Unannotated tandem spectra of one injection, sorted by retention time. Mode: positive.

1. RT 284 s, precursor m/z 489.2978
peak_mz     Rel. Int. %
-----------------------
80.0506     19.2
119.0869    25.4
135.0283    21.9
143.0841    20.8
153.8018    19.6
156.0484    21.5
163.0179    21.2
164.9244    21.2
201.0695    24.2
213.9684    20.4
250.1734    20.4
312.2295    23.5
313.2278    22.7
318.8785    26.2
359.2332    22.7
373.2331    19.6
395.2804    21.2
413.2647    26.6
439.2569    21.2
470.2853    20.0
487.2798    20.8
489.2994    100.0

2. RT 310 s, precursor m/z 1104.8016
peak_mz     Rel. Int. %
-----------------------
259.2434    7.1
305.0429    5.4
378.9412    13.0
482.9370    8.9
506.2954    6.6
538.9108    11.2
540.9143    31.3
541.9145    18.2
542.9102    52.6
543.0155    7.1
543.9171    22.5
544.2669    8.0
544.9068    9.6
559.9462    5.9
560.8963    47.8
562.8934    100.0
563.8958    13.4
564.8917    77.5
565.8996    18.0
566.8955    8.2
580.8937    6.2
587.9075    5.4

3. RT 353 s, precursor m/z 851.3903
peak_mz     Rel. Int. %
-----------------------
119.0847    10.6
177.1092    12.3
184.0730    10.6
226.0740    9.4
303.2192    9.2
309.1671    9.8
343.1710    9.4
375.2044    12.1
395.1460    11.7
415.2108    9.6
419.2428    21.5
437.1900    100.0
438.1976    27.5
456.1700    12.5
466.2562    11.9
476.8533    11.7
493.1143    10.0
520.2555    10.4
527.1244    11.5
545.8629    13.8
550.1720    10.2
622.9977    9.6

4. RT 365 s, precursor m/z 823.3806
peak_mz     Rel. Int. %
-----------------------
86.0940     7.9
119.0914    9.8
142.9560    7.7
309.6747    7.3
325.1715    7.3
357.1948    8.2
359.2377    8.4
386.9822    7.3
387.1920    14.9
404.8415    8.9
416.2144    7.5
424.1665    9.1
427.2878    8.7
434.3016    7.7
437.1930    100.0
438.1964    21.9
438.3084    9.1
501.1876    8.3
512.2803    7.6
540.3282    10.0
609.3999    8.4
686.1715    7.7

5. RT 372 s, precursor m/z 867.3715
peak_mz     Rel. Int. %
-----------------------
119.0893    3.6
208.0036    3.1
311.2573    2.7
313.2692    4.0
338.0979    2.7
393.2344    2.7
412.2844    2.7
427.8305    2.9
437.1923    6.5
437.2937    3.0
438.1997    3.7
439.1988    3.3
443.9029    2.8
447.7013    2.6
447.9873    3.0
453.1682    100.0
454.1698    17.8
454.2937    5.6
455.1638    11.7
456.2025    3.9
603.5600    3.6
605.5449    4.0

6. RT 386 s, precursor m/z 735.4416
peak_mz     Rel. Int. %
-----------------------
104.1090    9.6
107.0864    9.6
123.1518    7.8
184.0711    27.4
185.0764    8.0
186.0773    8.7
204.0945    7.2
284.0351    7.8
300.1711    8.2
303.1264    7.9
313.2769    7.8
314.1439    7.5
317.3247    12.2
321.2418    10.9
322.1390    7.3
322.2412    8.5
339.2576    10.5
377.2372    7.9
435.0063    8.2
437.1929    100.0
438.2003    23.0
527.7968    8.7

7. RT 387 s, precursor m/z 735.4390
peak_mz     Rel. Int. %
-----------------------
184.0732    24.9
185.0778    12.7
264.1958    10.0
316.3105    11.7
321.2080    15.5
321.2374    29.7
323.2741    11.4
325.1747    10.2
366.2412    10.4
437.1936    100.0
437.2723    16.6
438.1934    37.4
438.2564    14.7
439.1966    10.4
455.1932    10.2
459.2524    12.7
466.3382    10.4
476.2029    10.2
478.3525    10.8
488.9403    11.4
638.9614    14.1
642.3929    10.2

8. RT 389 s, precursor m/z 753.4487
peak_mz     Rel. Int. %
-----------------------
184.0725    19.5
291.2014    11.4
307.1779    21.6
335.2148    11.0
337.1061    18.2
338.2359    20.1
339.1154    12.7
339.2462    47.6
340.2552    23.3
343.0826    10.6
357.1376    11.0
362.9954    12.0
416.2240    12.3
437.1938    100.0
438.1955    42.1
439.2047    12.7
454.2883    15.9
459.2263    11.4
460.2577    12.7
484.2435    11.2
494.1313    11.6
542.3397    12.9

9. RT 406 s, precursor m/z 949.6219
peak_mz     Rel. Int. %
-----------------------
104.1081    3.6
155.0173    4.1
184.0721    5.7
314.2705    6.3
337.0386    3.4
454.2972    5.2
476.2672    9.3
478.3261    3.9
489.1693    3.8
496.3382    100.0
496.4077    5.1
497.3437    26.1
498.2610    15.5
498.3504    9.5
499.2046    3.7
499.2867    4.3
500.2756    3.9
518.3163    8.9
519.3133    4.0
520.3244    3.9
562.2822    3.7
757.3530    3.7

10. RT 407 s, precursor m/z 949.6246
peak_mz     Rel. Int. %
-----------------------
81.0892     6.1
104.1104    13.7
113.0504    5.7
184.0816    7.7
331.2901    7.0
392.1966    5.1
407.2424    5.3
423.8309    8.8
478.3379    5.5
496.3380    100.0
496.4114    9.4
497.3419    33.6
498.2525    7.4
498.3410    7.4
499.2635    5.2
516.1838    6.1
518.3262    13.7
525.2923    6.3
574.5092    5.7
602.2955    5.0
638.2738    5.2
780.3923    5.9

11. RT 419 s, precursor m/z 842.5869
peak_mz     Rel. Int. %
-----------------------
86.0948     6.1
104.1060    25.2
140.0711    4.5
184.0752    14.3
304.1411    5.2
342.9396    5.9
386.9860    5.5
423.3112    5.2
429.2416    4.9
460.3183    4.7
485.2667    29.6
486.2649    14.4
502.2917    7.1
523.3691    4.8
544.3370    100.0
545.3437    34.8
546.3412    5.4
548.3636    4.8
580.5186    5.4
593.3719    4.5
661.6217    4.9
704.3060    4.9

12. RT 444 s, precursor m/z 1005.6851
peak_mz     Rel. Int. %
-----------------------
103.9985    2.5
104.1080    6.4
184.0732    4.7
417.2186    2.0
427.4557    2.1
482.3204    4.1
490.7836    2.7
504.3108    3.9
505.3071    2.6
506.3641    2.6
524.1110    2.1
524.3697    100.0
525.3730    18.6
526.2916    12.1
526.3800    3.4
527.2924    2.2
527.3784    2.3
527.4260    2.8
529.9857    2.2
546.3465    4.4
720.4232    3.0
1002.6044   2.1

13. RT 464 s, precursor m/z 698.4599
peak_mz     Rel. Int. %
-----------------------
85.0622     10.7
120.9708    10.2
133.0790    10.7
135.1185    12.2
168.0099    10.0
184.0740    100.0
222.0866    11.5
225.1844    12.0
320.1153    10.7
326.1074    10.8
341.1239    17.3
361.3163    10.5
363.2762    10.3
367.2830    10.7
375.2376    12.2
420.1472    11.7
507.9338    15.5
511.4388    10.8
581.3039    10.3
659.2859    14.3
664.4451    19.2
665.4623    19.0

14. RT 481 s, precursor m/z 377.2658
peak_mz     Rel. Int. %
-----------------------
81.0693     72.0
91.0567     100.0
95.0973     78.0
98.0548     73.2
100.0729    64.6
113.0924    72.0
124.0331    67.1
149.1364    70.8
163.0736    62.2
175.1305    84.1
182.0827    78.0
209.1053    64.6
223.1008    76.8
240.0993    81.7
243.2761    62.2
264.0176    82.9
268.3016    78.0
269.2369    62.2
287.2493    76.8
321.2395    72.0
360.3528    90.2
375.3614    74.4

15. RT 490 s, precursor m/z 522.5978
peak_mz     Rel. Int. %
-----------------------
89.0573     9.6
96.9167     9.5
105.0758    13.9
106.0705    10.4
107.0842    14.1
111.0828    10.7
115.0586    12.1
140.0663    18.4
144.1444    9.8
155.0124    9.3
160.0495    11.2
184.0731    10.1
200.1267    10.1
201.1065    9.3
240.2015    9.5
253.1570    9.8
270.2788    19.1
271.3228    9.6
286.1426    11.0
332.9165    9.3
462.2180    9.0
522.5945    100.0

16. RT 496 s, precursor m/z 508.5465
peak_mz     Rel. Int. %
-----------------------
99.0458     11.5
127.0672    10.4
137.1365    11.5
177.0700    9.3
213.1091    9.8
219.1771    9.8
224.1301    9.1
227.0920    9.3
229.1215    10.2
244.1676    9.3
254.2845    9.3
256.2585    25.4
270.3112    10.1
301.1398    12.0
323.3498    9.9
347.2939    9.4
393.1620    9.4
395.2578    9.4
451.3298    19.0
462.3597    9.3
506.3412    10.1
508.5469    100.0

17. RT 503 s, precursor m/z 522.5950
peak_mz     Rel. Int. %
-----------------------
97.1104     6.2
123.0854    7.3
125.0005    6.0
131.0049    6.5
201.1796    6.5
211.0764    7.1
221.1162    7.3
223.0922    6.7
264.2689    5.8
271.9710    5.7
279.1578    5.7
292.2507    6.1
301.2220    6.0
312.9607    6.1
353.2530    5.7
356.2970    7.0
383.3542    6.4
384.3714    5.7
441.3177    7.3
444.3336    6.4
519.4400    5.7
522.5970    100.0

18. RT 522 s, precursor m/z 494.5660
peak_mz     Rel. Int. %
-----------------------
89.0572     6.0
97.0987     5.6
139.0166    5.9
143.0676    6.3
146.8899    5.2
159.0856    5.4
169.1222    5.5
184.0743    5.8
189.1729    6.4
242.2778    7.4
327.8111    5.9
351.2608    5.7
357.2958    6.6
362.2728    5.6
370.0896    5.7
393.0745    5.9
395.2767    7.5
399.8148    6.6
420.4039    5.8
449.1191    5.2
492.5379    5.5
494.5651    100.0

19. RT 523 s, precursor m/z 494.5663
peak_mz     Rel. Int. %
-----------------------
105.0757    8.1
111.1142    8.9
121.0670    7.8
149.0323    7.1
159.9715    8.1
169.1533    7.1
176.0712    7.7
226.1519    8.4
240.2691    7.8
244.1765    7.8
246.1561    7.6
269.2505    9.1
286.3073    7.2
336.2287    8.7
357.2921    9.9
360.3082    9.4
391.3203    9.0
438.5161    7.6
447.3166    8.4
457.3842    7.6
492.5439    8.9
494.5671    100.0

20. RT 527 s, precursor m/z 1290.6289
peak_mz     Rel. Int. %
-----------------------
184.0723    11.9
292.0944    11.1
350.8510    10.5
366.1401    20.2
367.3070    11.9
496.3257    11.6
637.3049    100.0
638.3104    52.0
639.3094    11.0
652.6912    9.7
654.3337    48.1
654.4699    9.2
655.3352    13.4
659.2820    20.6
724.4086    9.2
731.3644    11.6
761.5647    9.2
837.6803    9.8
938.5417    13.7
951.6497    10.0
980.3530    10.3
1273.6017   10.5

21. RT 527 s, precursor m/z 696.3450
peak_mz     Rel. Int. %
-----------------------
93.0671     9.5
125.0649    7.5
139.1126    8.1
184.0743    12.7
204.0913    7.3
279.2043    8.7
323.3133    9.0
359.2899    6.5
393.2635    6.5
413.2690    9.2
525.1860    8.1
526.1826    6.5
526.2104    7.7
553.4315    7.6
581.2402    42.1
582.2452    10.9
637.3033    50.1
638.3155    12.0
646.6265    7.2
659.2855    100.0
660.2941    13.5
694.6395    7.6

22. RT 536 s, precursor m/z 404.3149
peak_mz     Rel. Int. %
-----------------------
67.9648     82.5
91.0547     85.0
95.0837     80.0
99.0415     67.5
100.0251    87.5
101.0576    72.5
104.0591    87.5
118.0866    80.0
120.0795    76.3
120.8503    65.0
121.0908    81.2
135.0789    82.5
161.0566    80.0
174.0745    66.3
182.0879    77.5
184.0709    72.5
209.1743    87.5
279.2337    68.8
329.2480    75.0
362.1548    81.2
385.3417    100.0
392.3371    66.3

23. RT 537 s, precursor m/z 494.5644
peak_mz     Rel. Int. %
-----------------------
85.0959     5.1
101.0739    5.6
106.0763    5.4
107.0675    4.5
118.0931    5.2
125.0069    7.5
181.1555    4.9
184.0735    7.9
189.0249    5.3
212.1662    4.7
226.2471    5.4
235.2419    6.1
242.2803    8.1
258.2719    4.9
264.1887    5.3
265.2237    5.3
265.7581    5.1
267.2021    5.4
268.2950    4.9
328.7360    4.6
447.3128    5.0
494.5645    100.0

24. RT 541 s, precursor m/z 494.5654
peak_mz     Rel. Int. %
-----------------------
85.1062     3.5
98.9863     3.7
110.0710    3.1
120.0794    3.4
133.0285    3.4
135.1161    2.9
140.0689    3.3
166.0983    4.0
184.0707    4.3
205.0495    2.9
208.1467    3.3
221.1546    3.1
242.2788    3.5
264.2650    3.8
270.3159    3.7
283.2244    6.7
283.2638    4.1
297.2812    3.0
418.1936    3.0
492.2246    3.0
492.3194    3.4
494.5654    100.0

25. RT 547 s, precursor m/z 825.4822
peak_mz     Rel. Int. %
-----------------------
123.1141    6.3
146.9848    8.6
164.0093    6.0
184.0729    100.0
206.0547    9.3
265.2565    6.4
284.0063    6.6
285.9978    8.4
303.9947    6.0
305.9808    48.5
306.9754    19.0
343.2780    5.6
466.3552    7.0
530.3380    6.1
566.2849    9.0
645.4894    7.8
648.4639    5.8
662.6318    5.8
687.6279    6.9
725.5590    10.5
769.4732    8.4
825.4772    12.9

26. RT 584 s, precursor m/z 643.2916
peak_mz     Rel. Int. %
-----------------------
86.0625     6.1
106.0888    5.7
135.0815    4.2
140.0638    4.1
169.1222    4.3
173.1188    4.6
184.0722    4.1
197.1930    4.6
204.1254    4.6
272.2562    6.3
283.1207    4.2
301.1425    6.1
314.9436    4.1
336.1702    4.2
347.3004    4.1
355.1984    4.1
367.3298    4.9
526.3491    5.6
567.2471    5.3
579.4359    4.1
641.4058    4.8
643.2919    100.0

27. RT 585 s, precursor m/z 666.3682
peak_mz     Rel. Int. %
-----------------------
121.1055    13.0
215.1437    10.4
223.0477    10.1
224.0523    10.5
252.2676    13.4
264.2675    48.5
265.2750    11.4
271.2043    24.5
279.1134    14.4
282.2779    15.6
335.1777    24.7
433.1502    14.6
509.1828    29.4
510.1886    9.7
511.1870    9.8
523.4700    44.9
524.4700    23.5
565.2489    27.7
566.2401    11.5
621.3108    100.0
622.3154    44.4
623.3166    17.1

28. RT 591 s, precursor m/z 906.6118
peak_mz     Rel. Int. %
-----------------------
131.0685    11.8
133.0833    19.9
166.0985    15.6
184.0764    18.8
249.0867    14.0
271.2105    17.4
284.1807    12.5
285.1322    13.1
285.1779    12.0
286.3098    30.2
289.1762    25.4
335.1844    27.9
415.2959    15.2
431.3575    12.3
509.1859    25.6
510.2117    18.2
522.5981    13.1
565.2460    46.9
573.4842    13.6
621.3102    100.0
622.3129    55.6
623.3158    20.4

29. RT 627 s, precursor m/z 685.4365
peak_mz     Rel. Int. %
-----------------------
101.0679    10.2
137.1178    10.6
174.1039    10.9
243.1713    12.2
264.2735    10.4
373.3668    11.8
385.2596    10.6
407.0818    12.4
455.2741    12.0
455.4395    10.6
467.4081    12.0
471.3486    10.7
471.4306    10.4
520.7316    10.7
521.4041    10.9
523.1986    12.2
546.4630    14.4
551.3326    12.6
609.3965    15.3
622.3638    10.9
683.6444    10.6
685.4347    100.0

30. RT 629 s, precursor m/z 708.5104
peak_mz     Rel. Int. %
-----------------------
86.0939     4.7
101.0686    7.8
184.0723    100.0
185.0752    12.3
291.2247    6.9
373.2052    4.5
495.2650    9.8
496.2640    5.8
523.6013    5.5
551.3296    18.4
552.3372    8.4
552.4146    4.7
565.5480    10.5
607.3891    25.9
608.3931    14.5
663.4527    29.1
664.4604    11.4
705.5170    4.5
705.6082    4.4
706.4772    4.4
706.5384    4.9
706.7962    4.5

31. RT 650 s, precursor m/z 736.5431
peak_mz     Rel. Int. %
-----------------------
74.0955     6.5
85.1026     6.4
165.1289    6.2
184.0739    100.0
185.0714    19.5
186.0781    6.5
213.1553    6.5
259.2852    6.8
286.3074    8.7
392.3421    7.5
454.4968    6.4
489.4594    6.2
495.2621    8.5
537.5822    7.1
551.3219    16.0
597.4889    12.2
607.3977    23.3
663.4510    19.1
664.4537    7.0
732.5544    6.6
732.8228    8.2
736.5485    6.5

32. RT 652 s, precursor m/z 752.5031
peak_mz     Rel. Int. %
-----------------------
89.1050     11.5
178.1321    7.4
179.1230    8.6
184.0723    100.0
185.0894    13.1
200.1183    8.0
227.1985    10.7
495.2634    8.8
551.3273    25.8
607.3890    54.3
608.3983    14.9
663.4567    38.9
664.4488    16.4
666.4963    8.6
709.3791    79.7
710.3909    41.5
711.3799    62.7
712.3807    21.3
713.3817    14.6
749.5295    8.5
750.4186    10.7
750.5126    12.9

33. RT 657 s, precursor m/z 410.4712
peak_mz     Rel. Int. %
-----------------------
93.0671     14.0
95.0819     27.6
102.0454    14.6
107.0615    13.1
109.1075    16.7
124.0865    13.6
145.1005    13.6
159.0827    14.4
184.0704    16.3
192.0793    13.4
207.0955    15.0
212.1145    13.8
213.0565    13.6
214.2565    21.3
228.2343    13.6
242.2820    23.4
264.2604    14.4
281.1642    13.4
282.3053    13.6
349.2965    13.6
408.4383    20.0
410.4691    100.0

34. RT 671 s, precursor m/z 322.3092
peak_mz     Rel. Int. %
-----------------------
96.0436     10.2
97.0515     9.5
109.1052    11.8
110.0578    16.9
110.0916    10.7
121.0886    10.4
133.0970    9.8
141.1242    12.5
142.0798    11.6
145.1002    10.5
164.1201    10.2
168.0816    11.6
172.1182    9.8
187.1492    13.6
216.1339    10.2
218.1874    11.6
227.0880    9.5
228.1316    13.1
253.1492    10.4
254.1186    9.8
319.2721    10.5
322.3105    100.0

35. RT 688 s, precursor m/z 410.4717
peak_mz     Rel. Int. %
-----------------------
94.9095     9.3
110.1002    8.0
135.1254    9.0
137.1013    10.3
145.0670    10.2
156.1354    7.2
184.0758    14.1
185.1129    9.6
191.1712    7.3
235.2485    8.2
239.1611    9.1
240.2629    7.5
242.2853    7.3
252.2720    14.4
275.2756    7.2
277.2580    8.7
280.1684    8.0
280.1950    7.5
300.2636    8.9
332.2456    7.6
393.1927    8.6
410.4730    100.0

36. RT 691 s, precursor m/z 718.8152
peak_mz     Rel. Int. %
-----------------------
97.1009     13.5
111.0830    10.3
124.9963    11.2
174.1566    11.7
184.0731    100.0
185.0728    19.7
247.1650    11.9
313.2605    11.0
395.2777    11.0
482.5146    17.2
498.2875    16.2
522.5922    11.0
574.5434    12.1
575.5004    27.2
576.5065    13.7
577.5162    22.9
605.5471    13.7
607.6501    11.2
652.6575    10.8
658.6095    11.4
715.5779    24.5
718.8148    41.2

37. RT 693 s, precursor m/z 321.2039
peak_mz     Rel. Int. %
-----------------------
101.0760    56.7
112.0204    56.7
112.0761    75.5
136.0747    64.5
142.0781    50.0
143.0607    61.1
149.0714    55.6
159.1181    61.1
166.1397    54.4
168.1030    64.5
170.0674    58.9
177.1308    46.7
181.0947    47.8
213.1121    63.3
224.1479    48.9
229.1546    76.7
237.1206    45.6
265.1729    45.6
278.1430    58.9
282.1422    46.7
319.1643    52.2
319.2982    100.0

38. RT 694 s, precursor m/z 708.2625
peak_mz     Rel. Int. %
-----------------------
64.0838     18.3
177.1117    21.9
184.0741    32.3
188.1487    20.4
236.1362    19.8
292.3014    18.6
294.1565    20.4
298.1555    18.9
482.5281    22.8
483.5219    22.8
564.5676    19.8
667.2335    100.0
667.3265    23.7
668.2371    76.9
669.2333    40.8
670.2332    39.9
670.3391    19.5
671.2451    22.5
705.5354    27.2
706.4728    45.0
706.5272    20.4
708.2637    48.5

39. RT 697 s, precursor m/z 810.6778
peak_mz     Rel. Int. %
-----------------------
86.0932     6.6
100.1064    6.3
150.0745    7.6
179.9664    6.7
184.0720    100.0
184.1128    8.5
185.0735    10.7
193.1240    7.5
206.0175    8.1
208.9926    6.8
253.2734    8.2
264.2671    11.6
265.2697    7.2
319.2430    9.2
342.1505    6.4
521.4966    7.5
522.5597    6.5
627.5357    6.7
712.6248    11.7
750.5762    8.4
806.5575    12.1
808.5850    7.6

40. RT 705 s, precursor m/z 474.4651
peak_mz     Rel. Int. %
-----------------------
61.9631     62.8
123.1188    53.1
135.0426    65.5
135.1188    54.9
139.1154    54.0
172.1243    53.1
177.1177    50.4
201.0843    50.4
205.1639    53.1
215.0725    53.1
246.2252    47.8
263.2344    61.1
291.1363    47.8
291.2330    50.4
319.3092    46.0
323.3357    49.6
333.3198    46.9
427.3274    98.2
435.2763    63.7
453.4529    46.0
472.4834    100.0
474.4688    74.3

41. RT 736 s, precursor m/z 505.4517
peak_mz     Rel. Int. %
-----------------------
105.0696    28.8
149.0226    32.2
152.0860    31.7
189.0964    29.3
190.0351    40.0
205.2005    32.2
240.2722    31.2
248.9992    31.2
250.2525    46.3
256.2651    33.7
257.2629    62.0
265.3279    30.7
284.2936    36.6
285.2051    29.8
299.2794    29.3
320.3394    28.8
398.1750    37.1
419.3151    46.3
447.3036    100.0
448.3062    62.0
465.3121    28.8
502.3850    30.2

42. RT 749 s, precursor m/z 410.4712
peak_mz     Rel. Int. %
-----------------------
85.1026     7.7
86.0969     7.2
106.0664    5.7
107.0843    6.1
109.0994    6.8
112.9722    8.0
131.1621    5.9
131.9030    8.7
149.0202    6.8
158.1540    9.6
158.1913    6.3
177.1212    6.5
179.1071    5.6
228.2525    6.1
280.2985    6.3
319.3335    6.1
348.1609    7.7
352.3871    6.6
369.2530    6.1
376.3302    6.1
377.3528    6.7
410.4707    100.0

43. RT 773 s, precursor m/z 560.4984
peak_mz     Rel. Int. %
-----------------------
109.1009    12.1
174.1058    9.7
215.1471    8.8
268.2947    7.8
278.1947    8.6
280.2608    8.6
284.2952    10.4
317.9662    8.8
371.4588    10.5
384.3963    11.5
399.2534    7.5
401.4768    9.9
410.4361    8.6
413.3893    8.0
464.2186    8.6
469.4154    8.9
487.4631    8.3
515.3557    8.6
557.4871    13.3
557.5223    10.2
558.5792    9.7
560.5002    100.0

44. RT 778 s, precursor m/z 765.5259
peak_mz     Rel. Int. %
-----------------------
93.0687     9.1
101.0676    17.7
131.0836    14.1
133.1199    8.9
157.1276    13.8
184.0709    100.0
226.9561    8.9
239.2401    18.7
341.3041    26.8
482.5281    10.7
508.5438    27.0
509.5439    12.9
516.4121    8.9
623.5003    79.4
624.5013    54.6
625.5096    15.2
627.5301    30.2
628.5367    11.5
646.4429    9.6
655.3839    9.1
762.4846    12.9
762.5973    12.1

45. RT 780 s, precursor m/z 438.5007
peak_mz     Rel. Int. %
-----------------------
101.0676    11.4
106.0701    8.6
111.0908    9.3
111.1118    9.2
124.0840    11.4
125.0780    9.3
149.1338    8.2
153.1637    8.9
182.1870    9.3
193.1631    9.2
252.2701    8.2
253.0487    8.7
253.2660    9.5
270.2749    10.6
270.3059    10.0
300.3181    9.2
393.2786    8.2
397.2860    8.2
407.4376    8.4
422.7170    8.2
436.4154    10.9
438.5006    100.0

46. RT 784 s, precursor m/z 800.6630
peak_mz     Rel. Int. %
-----------------------
109.1018    4.0
146.9813    4.6
184.0732    100.0
185.0768    6.2
195.0088    4.5
252.2704    4.4
264.2691    26.3
264.3172    4.1
265.2730    7.0
282.2818    5.5
356.3500    5.0
520.5122    4.9
522.6046    5.4
560.5119    5.2
590.5916    6.9
602.5829    10.6
603.5945    5.8
604.6002    13.7
620.5993    9.0
621.5978    5.3
661.6193    7.5
785.5958    8.1

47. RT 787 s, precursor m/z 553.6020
peak_mz     Rel. Int. %
-----------------------
111.1120    5.2
123.1141    5.6
167.0758    5.4
205.0210    6.2
240.2659    8.4
254.2828    12.3
264.2709    5.0
268.3040    5.0
270.2776    5.0
282.3169    14.6
283.3164    5.8
326.7644    5.0
366.4008    6.8
448.3147    4.9
492.5995    5.1
493.5482    5.4
508.5458    100.0
509.5489    41.0
510.5515    12.3
550.6237    27.9
551.2870    6.1
551.6345    26.4

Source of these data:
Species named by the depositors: Pseudomonas aeruginosa group
Acquired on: maXis
This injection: material: sputum culture in artificial CF medium; setting: pH 8.5
Dataset: WinCF pH Experiments
Keywords: cystic fibrosis
Accession: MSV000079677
